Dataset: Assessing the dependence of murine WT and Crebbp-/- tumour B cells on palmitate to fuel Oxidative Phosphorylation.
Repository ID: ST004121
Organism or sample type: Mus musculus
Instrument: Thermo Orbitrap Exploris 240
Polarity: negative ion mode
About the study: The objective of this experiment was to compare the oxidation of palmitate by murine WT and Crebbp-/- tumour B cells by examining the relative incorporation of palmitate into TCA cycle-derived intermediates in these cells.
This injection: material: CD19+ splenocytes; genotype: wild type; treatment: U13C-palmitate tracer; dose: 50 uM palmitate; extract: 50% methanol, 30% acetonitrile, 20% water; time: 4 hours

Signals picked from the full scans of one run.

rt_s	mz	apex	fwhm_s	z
70	842.507	4.5e4	5	-
70	761.555	3.8e4	5	-
70	867.517	3.7e4	6	-
70	869.533	3.6e4	4	-
70	791.487	3.5e4	5	-
71	795.519	3.6e5	15	-
71	869.554	2.3e5	8	1
71	763.572	2.1e5	7	1
71	745.502	1.6e5	15	-
71	90.059	9.3e4	7	-
71	92.838	6.9e4	6	-
72	873.573	6.7e5	11	1
72	806.498	5.7e5	8	1
72	838.561	5.7e5	9	1
72	465.304	3.3e5	10	1
72	98.395	2.5e5	7	-
72	784.514	2.2e5	9	1
72	832.513	1.7e5	9	-
72	392.761	1.7e5	7	-
72	92.726	1.5e5	7	-
72	98.507	1.2e5	8	-
72	474.286	1.1e5	12	-
72	881.519	1.1e5	12	1
72	87.393	8.6e4	6	-
72	417.769	7.1e4	4	-
72	849.572	5.9e4	5	-
72	848.545	5.8e4	5	-
72	557.458	5.2e4	5	-
72	402.745	5.2e4	4	-
72	90.171	4.2e4	4	-
73	861.550	3.3e5	12	1
73	782.498	3.2e5	8	1
73	587.385	3.1e5	6	2
73	808.514	3.0e5	6	1
73	758.498	2.9e5	11	1
73	416.761	2.8e5	13	2
73	404.761	2.3e5	6	2
73	833.518	2.3e5	14	-
73	851.588	1.3e5	10	-
73	732.482	1.0e5	12	-
